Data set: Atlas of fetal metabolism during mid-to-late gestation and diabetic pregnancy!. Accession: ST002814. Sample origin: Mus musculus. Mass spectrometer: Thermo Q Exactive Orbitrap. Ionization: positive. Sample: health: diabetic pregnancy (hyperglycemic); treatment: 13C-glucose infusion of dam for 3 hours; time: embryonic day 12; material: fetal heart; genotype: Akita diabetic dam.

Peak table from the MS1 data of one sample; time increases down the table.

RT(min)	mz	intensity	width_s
17.87	306.914	5.3e3	24
17.93	484.894	6.4e4	24
17.93	292.907	5.4e4	27
17.93	308.885	3.7e4	24
17.93	358.879	3.3e4	21
17.93	312.906	3.0e4	21
17.93	398.871	2.5e4	21
17.93	378.878	2.2e4	20
17.93	374.856	2.1e4	21
17.93	356.896	2.0e4	21
17.93	266.896	1.8e4	21
17.93	286.927	1.5e4	24
17.93	546.791	1.1e4	14
17.93	530.812	1.1e4	14
17.93	440.878	9.8e3	17
17.93	163.029	9.6e3	137
17.93	158.187	8.9e3	51
17.93	570.807	8.7e3	17
17.93	270.893	7.6e3	17
17.93	158.218	7.0e3	27
17.93	290.883	6.8e3	17
17.93	158.171	6.5e3	27
17.93	438.857	5.6e3	14
17.93	162.045	5.2e3	96
17.98	464.843	2.2e4	17
17.98	414.848	1.8e4	21
17.98	444.850	1.6e4	17
17.98	167.106	9.3e3	476
17.98	422.864	7.7e3	79
18.04	89.108	5.5e4	260
18.04	159.162	1.1e4	61
18.04	202.155	1.0e4	54
18.04	121.019	7.8e3	140
18.04	158.143	7.6e3	34
18.04	141.138	6.4e3	27
18.04	204.159	4.9e3	89
18.10	158.112	6.2e3	31
18.15	633.347	1.2e4	27
18.15	686.329	1.0e4	27
18.15	219.098	7.0e3	14
18.21	747.827	4.6e4	34
18.21	696.818	2.5e4	34
18.21	707.808	1.6e4	30
18.21	675.337	1.4e4	34
18.21	749.800	1.2e4	34
18.21	875.773	1.2e4	30
18.26	926.783	6.3e4	30
18.26	643.836	5.3e4	30
18.26	590.854	4.7e4	34
18.26	895.782	4.4e4	30
18.26	789.819	4.0e4	30
18.26	128.946	2.8e4	20
18.26	990.755	2.2e4	30
18.26	665.817	2.0e4	27
18.26	717.329	1.5e4	30
18.26	812.302	1.5e4	23
18.26	664.347	1.2e4	30
18.26	959.755	1.1e4	20
18.26	916.293	7.9e3	13
18.32	128.969	1.4e5	27
18.32	105.042	8.1e4	17
18.32	128.993	7.6e4	13
18.32	256.058	7.6e4	34
18.32	968.774	7.3e4	30
18.32	685.827	7.2e4	30
18.32	116.082	6.5e4	47
18.32	769.809	6.4e4	30
18.32	128.934	6.3e4	24
18.32	822.791	6.2e4	30
18.32	168.969	6.1e4	17
18.32	128.957	5.9e4	24
18.32	811.800	4.6e4	30
18.32	937.773	4.2e4	30
18.32	979.765	3.5e4	30
18.32	780.800	2.9e4	30
18.32	169.006	2.8e4	24
18.32	946.792	2.7e4	34
18.32	915.792	2.7e4	27
18.32	234.957	2.4e4	24
18.32	612.836	2.3e4	30
18.32	128.943	2.3e4	24
18.32	948.763	2.2e4	27
18.32	844.773	1.8e4	30
18.32	917.765	1.7e4	27
18.32	854.292	1.5e4	27
18.32	896.282	1.4e4	23
18.32	927.283	1.4e4	23
18.32	804.754	1.3e4	41
18.32	623.827	1.3e4	30
18.32	528.854	1.3e4	34
18.32	658.771	1.2e4	27
18.32	398.884	1.1e4	17
18.32	602.346	1.1e4	23
18.32	950.736	9.4e3	34
18.32	874.300	9.4e3	14
18.32	215.076	8.6e3	24
18.38	486.863	2.5e5	27
18.38	632.845	2.5e5	30
18.38	380.873	2.2e5	24
18.38	716.827	2.1e5	30
18.38	424.863	2.0e5	27
18.38	442.899	1.8e5	24
18.38	610.863	1.7e5	24
18.38	570.845	1.6e5	30
18.38	208.938	1.5e5	24
18.38	800.809	1.5e5	37
18.38	446.845	1.4e5	30
18.38	654.827	1.4e5	34
18.38	694.845	1.3e5	27
18.38	884.792	1.1e5	37
18.38	147.998	8.6e4	24
18.38	778.827	8.5e4	27
18.38	674.836	8.0e4	30
18.38	758.818	7.8e4	30
18.38	676.809	7.2e4	37
18.38	508.845	7.2e4	30
18.38	738.809	7.1e4	34
18.38	842.800	6.7e4	30
18.38	592.827	6.0e4	34
18.38	663.845	5.8e4	34
18.38	727.818	5.8e4	30
18.38	212.032	5.6e4	27
18.38	705.836	5.5e4	37
18.38	906.773	5.2e4	34
18.38	621.854	5.2e4	37
18.38	552.809	4.9e4	34
18.38	601.845	4.8e4	30
18.38	614.809	4.6e4	34
18.38	486.837	4.4e4	37
18.38	698.791	4.2e4	37
18.38	104.008	3.6e4	24
18.38	261.120	3.4e4	319
18.38	862.810	3.3e4	27
18.38	211.951	3.3e4	24
18.38	831.809	3.1e4	30
18.38	873.800	3.0e4	30
18.38	579.863	2.6e4	37
18.38	559.854	2.6e4	34
18.38	864.782	2.6e4	30
18.38	166.974	2.5e4	30
18.38	186.956	2.3e4	24
18.38	209.972	2.2e4	20
18.38	216.066	2.1e4	61
18.38	759.320	2.1e4	27
18.38	801.311	1.9e4	27
18.38	314.902	1.9e4	20
18.38	517.863	1.7e4	27
18.38	257.098	1.7e4	34
18.38	728.320	1.7e4	20
18.38	720.773	1.6e4	34
18.38	885.294	1.6e4	27
18.38	928.755	1.6e4	34
18.38	770.310	1.5e4	17
18.38	252.024	1.5e4	13
18.38	634.818	1.5e4	17
18.38	592.800	1.4e4	20
18.38	791.791	1.3e4	27
18.38	969.274	1.3e4	23
18.38	143.984	1.3e4	37
18.38	644.338	1.1e4	27
18.38	79.647	1.0e4	23
18.38	70.316	1.0e4	23
18.38	591.356	9.7e3	23
18.38	539.845	9.4e3	27
18.38	506.872	8.3e3	20
18.38	802.780	7.0e3	27
18.43	128.938	1.1e5	20
18.43	128.991	1.0e5	27
18.43	128.958	9.8e4	24
18.43	853.791	5.2e4	30
18.43	168.953	4.8e4	24
18.43	168.923	4.7e4	17
18.43	530.828	4.3e4	34
18.43	169.003	3.7e4	27
18.43	128.947	3.6e4	27
18.43	168.887	3.6e4	24
18.43	636.792	2.5e4	34
18.43	760.790	2.2e4	37
18.43	782.773	2.1e4	41
18.43	145.980	2.0e4	20
18.43	168.952	2.0e4	24
18.43	168.936	2.0e4	24
18.43	957.783	1.7e4	23
18.43	190.953	1.6e4	20
18.43	405.198	1.6e4	65
18.43	234.822	1.5e4	13
18.43	72.081	1.4e4	267
18.43	833.782	1.4e4	27
18.43	843.301	1.4e4	30
18.43	581.836	1.1e4	34
18.43	113.060	9.1e3	416
18.43	88.058	7.2e3	254
18.43	865.283	6.3e3	23
18.49	124.097	3.0e4	844
18.49	128.963	2.1e4	27
18.49	128.941	1.9e4	20
18.49	980.265	9.4e3	27
18.49	165.012	8.5e3	27
18.49	82.027	8.3e3	24
18.49	168.960	7.3e3	17
